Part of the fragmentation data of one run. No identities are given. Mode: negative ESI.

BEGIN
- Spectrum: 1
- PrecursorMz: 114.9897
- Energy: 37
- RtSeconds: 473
M/Z	I
71.0284	100
73.0407	73
END

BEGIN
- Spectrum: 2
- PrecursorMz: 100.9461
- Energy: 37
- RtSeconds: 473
M/Z	I
57.0344	2
70.6229	10
84.9512	4
97.3899	2
99.1764	1
100.9462	100
END

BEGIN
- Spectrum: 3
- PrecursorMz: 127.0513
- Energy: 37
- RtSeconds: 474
M/Z	I
126.9051	100
END

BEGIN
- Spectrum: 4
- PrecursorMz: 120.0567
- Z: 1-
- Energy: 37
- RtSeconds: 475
M/Z	I
65.0145	5
73.9384	4
120.0569	100
END

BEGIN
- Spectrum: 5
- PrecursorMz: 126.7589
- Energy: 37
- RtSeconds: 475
M/Z	I
126.9051	100
127.0494	1
END

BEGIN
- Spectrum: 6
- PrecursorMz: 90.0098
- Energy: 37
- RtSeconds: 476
M/Z	I
72.2873	18
75.1996	11
90.0099	100
END

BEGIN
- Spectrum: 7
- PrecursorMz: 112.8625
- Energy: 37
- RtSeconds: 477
M/Z	I
50.5240	25
51.3348	26
57.6308	24
68.9957	47
70.1346	23
84.4629	24
84.9907	100
85.3342	28
96.1683	29
END

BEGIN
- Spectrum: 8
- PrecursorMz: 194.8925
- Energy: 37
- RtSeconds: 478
M/Z	I
126.9051	100
194.8925	4
END

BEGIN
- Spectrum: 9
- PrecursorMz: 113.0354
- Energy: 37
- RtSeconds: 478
M/Z	I
68.9960	30
79.1072	16
82.8142	16
84.9906	100
END

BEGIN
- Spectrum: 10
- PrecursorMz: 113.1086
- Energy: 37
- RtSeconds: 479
M/Z	I
55.5070	17
68.9958	66
71.6397	82
84.9909	100
END

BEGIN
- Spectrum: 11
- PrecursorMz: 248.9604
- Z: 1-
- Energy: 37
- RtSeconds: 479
M/Z	I
99.9297	4
112.9858	90
113.9891	100
166.0477	5
216.9870	4
END

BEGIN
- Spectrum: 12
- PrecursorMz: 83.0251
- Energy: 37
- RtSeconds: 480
M/Z	I
50.0009	2
83.0251	100
END

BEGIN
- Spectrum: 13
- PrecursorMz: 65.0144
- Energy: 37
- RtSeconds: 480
M/Z	I
64.0066	6
65.0145	100
END

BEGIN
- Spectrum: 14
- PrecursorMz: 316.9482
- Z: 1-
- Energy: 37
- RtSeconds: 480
M/Z	I
100.0821	3
112.9858	100
113.9890	68
221.8350	3
314.7711	3
END

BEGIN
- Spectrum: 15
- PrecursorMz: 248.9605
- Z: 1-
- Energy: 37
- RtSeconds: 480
M/Z	I
112.9857	100
END

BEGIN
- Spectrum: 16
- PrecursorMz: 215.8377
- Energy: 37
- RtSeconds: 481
M/Z	I
87.9137	1
90.9649	2
126.9050	40
215.8379	100
END

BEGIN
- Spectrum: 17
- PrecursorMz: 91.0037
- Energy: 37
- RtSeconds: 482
M/Z	I
50.0033	100
50.3926	100
80.7738	79
86.7622	82
END

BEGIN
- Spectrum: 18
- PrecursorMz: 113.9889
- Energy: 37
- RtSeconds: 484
M/Z	I
69.8420	16
70.9935	100
71.1436	15
102.6863	15
END

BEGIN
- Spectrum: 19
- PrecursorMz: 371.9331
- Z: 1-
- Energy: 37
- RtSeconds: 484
M/Z	I
71.4526	4
126.9051	100
END

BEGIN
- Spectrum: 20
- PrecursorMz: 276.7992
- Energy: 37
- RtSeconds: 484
M/Z	I
126.9051	100
276.7995	88
END

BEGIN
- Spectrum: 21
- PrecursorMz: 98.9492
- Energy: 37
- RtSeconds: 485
M/Z	I
70.7428	1
82.9542	4
98.9491	100
END

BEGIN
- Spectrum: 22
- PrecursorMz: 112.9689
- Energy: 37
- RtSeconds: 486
M/Z	I
51.9948	15
68.9960	29
70.9235	85
84.9909	100
96.0095	15
END

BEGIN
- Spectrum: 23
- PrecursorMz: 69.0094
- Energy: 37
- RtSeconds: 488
M/Z	I
62.9035	2
66.1888	2
69.0094	100
END

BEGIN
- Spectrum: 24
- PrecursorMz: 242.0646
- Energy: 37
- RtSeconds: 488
M/Z	I
75.0085	10
102.0561	100
170.0432	15
174.0773	28
END

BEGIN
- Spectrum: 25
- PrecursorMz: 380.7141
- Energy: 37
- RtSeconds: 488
M/Z	I
126.9048	100
380.7146	13
END

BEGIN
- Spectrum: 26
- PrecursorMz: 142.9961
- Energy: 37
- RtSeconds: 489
M/Z	I
72.0761	9
75.0088	100
76.9236	5
116.0254	9
END

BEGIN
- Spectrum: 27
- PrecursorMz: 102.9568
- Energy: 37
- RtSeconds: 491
M/Z	I
59.0137	100
74.9619	4
83.3599	4
END

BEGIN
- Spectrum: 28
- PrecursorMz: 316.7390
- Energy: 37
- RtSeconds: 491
M/Z	I
112.9856	100
180.9733	5
316.7394	6
END

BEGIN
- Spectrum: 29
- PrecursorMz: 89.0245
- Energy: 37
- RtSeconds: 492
M/Z	I
56.9905	8
86.1070	8
89.0244	100
END

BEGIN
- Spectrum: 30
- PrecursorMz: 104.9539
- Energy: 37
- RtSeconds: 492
M/Z	I
55.0323	73
72.9491	100
98.8993	80
100.1049	66
END

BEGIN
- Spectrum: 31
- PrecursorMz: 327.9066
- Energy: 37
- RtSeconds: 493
M/Z	I
70.6020	5
126.9050	100
END

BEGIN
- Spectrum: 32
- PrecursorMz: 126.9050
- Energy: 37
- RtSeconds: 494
M/Z	I
126.9050	100
END

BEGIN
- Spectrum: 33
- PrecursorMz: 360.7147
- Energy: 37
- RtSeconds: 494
M/Z	I
56.5588	3
61.2340	3
65.2432	3
68.5134	3
72.5551	5
87.4333	3
97.6372	3
126.9051	73
224.6862	3
265.5150	4
360.7148	100
END

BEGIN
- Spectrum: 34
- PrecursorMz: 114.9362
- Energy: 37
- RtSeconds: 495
M/Z	I
72.2327	7
73.0409	5
100.4155	3
105.7375	3
114.9364	100
END

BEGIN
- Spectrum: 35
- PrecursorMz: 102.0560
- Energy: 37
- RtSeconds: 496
M/Z	I
54.4614	21
61.5529	18
71.2631	100
102.0562	48
END

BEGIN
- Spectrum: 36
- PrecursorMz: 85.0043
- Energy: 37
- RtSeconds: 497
M/Z	I
57.9932	6
82.8808	1
85.0044	100
END

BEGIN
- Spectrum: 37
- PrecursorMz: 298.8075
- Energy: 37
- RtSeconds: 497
M/Z	I
63.0124	12
73.3657	13
84.7201	15
109.4914	15
115.1849	14
126.9051	100
176.9912	14
END

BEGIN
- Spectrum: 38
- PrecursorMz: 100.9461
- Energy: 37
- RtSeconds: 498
M/Z	I
57.0343	1
84.9513	4
100.9461	100
END

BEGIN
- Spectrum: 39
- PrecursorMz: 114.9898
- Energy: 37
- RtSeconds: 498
M/Z	I
71.0270	100
79.1024	13
END

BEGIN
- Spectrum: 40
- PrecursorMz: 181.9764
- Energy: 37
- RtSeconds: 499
M/Z	I
64.0210	22
100.8682	18
112.9860	30
113.9890	100
END

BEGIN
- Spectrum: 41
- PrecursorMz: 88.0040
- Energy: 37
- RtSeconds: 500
M/Z	I
60.8539	61
66.5658	62
72.4906	100
END

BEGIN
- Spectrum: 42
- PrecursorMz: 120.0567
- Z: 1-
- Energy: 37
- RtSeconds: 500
M/Z	I
102.1694	4
112.1350	4
120.0567	100
END

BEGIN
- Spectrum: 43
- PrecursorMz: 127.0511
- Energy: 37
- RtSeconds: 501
M/Z	I
126.9051	100
END

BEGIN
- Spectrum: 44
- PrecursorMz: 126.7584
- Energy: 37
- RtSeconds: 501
M/Z	I
126.9049	100
127.0493	1
END

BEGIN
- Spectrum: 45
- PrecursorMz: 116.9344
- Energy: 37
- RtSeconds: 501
M/Z	I
65.0786	8
73.0295	91
90.0097	52
116.9347	100
END

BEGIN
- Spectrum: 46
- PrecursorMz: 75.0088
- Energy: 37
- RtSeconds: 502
M/Z	I
50.9618	1
72.2866	1
72.9930	6
75.0087	100
END

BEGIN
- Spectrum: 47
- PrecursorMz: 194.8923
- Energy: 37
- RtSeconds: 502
M/Z	I
126.9050	100
194.8927	4
END

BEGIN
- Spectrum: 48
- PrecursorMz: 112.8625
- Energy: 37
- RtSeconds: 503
M/Z	I
50.0467	21
68.9957	88
74.6379	21
78.7633	19
82.8083	23
84.9908	100
97.1709	22
END

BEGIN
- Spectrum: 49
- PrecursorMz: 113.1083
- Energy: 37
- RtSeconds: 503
M/Z	I
53.4874	33
54.1957	38
58.5355	38
61.4017	39
61.8318	35
64.2336	35
68.9955	97
72.6419	49
79.2686	38
84.9907	100
90.8027	42
END

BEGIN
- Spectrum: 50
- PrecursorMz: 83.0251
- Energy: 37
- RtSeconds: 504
M/Z	I
71.6376	3
71.6413	4
78.3813	2
83.0251	100
END

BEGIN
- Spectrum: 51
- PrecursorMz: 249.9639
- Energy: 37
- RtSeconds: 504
M/Z	I
58.0212	7
107.9041	8
112.9857	89
113.9891	100
137.1471	8
END

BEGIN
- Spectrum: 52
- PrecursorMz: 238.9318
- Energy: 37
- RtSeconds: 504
M/Z	I
54.1112	3
65.0766	3
69.1997	4
71.4141	4
74.6345	4
83.5689	3
102.9569	100
132.1088	3
END

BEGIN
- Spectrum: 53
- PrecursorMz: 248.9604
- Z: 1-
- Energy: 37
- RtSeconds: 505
M/Z	I
98.9490	7
112.9856	100
END

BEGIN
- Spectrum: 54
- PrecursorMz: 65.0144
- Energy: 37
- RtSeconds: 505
M/Z	I
64.0066	6
64.9597	1
65.0144	100
65.0675	1
END

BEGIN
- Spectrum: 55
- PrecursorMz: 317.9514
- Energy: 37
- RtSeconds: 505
M/Z	I
112.9856	100
113.9892	56
114.0447	5
152.1036	4
260.8734	5
312.9620	5
END

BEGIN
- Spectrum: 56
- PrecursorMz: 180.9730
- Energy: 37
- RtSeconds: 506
M/Z	I
112.9858	100
END

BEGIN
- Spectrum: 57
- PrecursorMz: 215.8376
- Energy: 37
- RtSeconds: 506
M/Z	I
79.0876	2
126.9049	46
215.8381	100
END

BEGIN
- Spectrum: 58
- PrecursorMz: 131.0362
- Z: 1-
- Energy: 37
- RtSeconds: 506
M/Z	I
52.2089	4
57.9935	5
87.6437	4
131.0364	100
END

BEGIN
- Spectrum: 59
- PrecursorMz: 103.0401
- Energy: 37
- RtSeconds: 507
M/Z	I
53.1376	3
59.0137	100
76.1781	3
86.6145	3
88.3703	3
97.3821	9
100.2409	3
103.0403	6
END

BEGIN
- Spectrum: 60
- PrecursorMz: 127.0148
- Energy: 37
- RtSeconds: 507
M/Z	I
126.9051	100
END

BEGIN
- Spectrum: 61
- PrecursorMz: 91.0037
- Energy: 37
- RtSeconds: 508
M/Z	I
50.0033	100
79.1099	52
85.9246	49
END

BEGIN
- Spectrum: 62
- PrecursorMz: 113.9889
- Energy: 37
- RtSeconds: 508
M/Z	I
81.5791	100
87.3557	95
END

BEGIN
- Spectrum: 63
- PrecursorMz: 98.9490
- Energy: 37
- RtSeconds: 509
M/Z	I
82.9541	5
98.9490	100
END

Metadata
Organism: Mus musculus
Instrument: Thermo Q Exactive Plus Orbitrap
Study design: Primary hepatocytes from GLS2 knockout and wild-type mice were compared after a glutamine-free period and 60 min of glutamine resupply. The aim was to find metabolite features altered by GLS2 loss and to test a retention time prediction model for identifying them.
Run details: genotype: GLS2 knockout; treatment: 5 mM glutamine resupply after glutamine-free medium; time: 60 min after glutamine; material: primary hepatocytes; chromatography: Other; HILICpak VT50 2D column (150 mm x 2.0 mm, 5 µm particle size, Shodex, Japan)
Dataset: GLS2KO vs WT mouse hepatocytes
Accession: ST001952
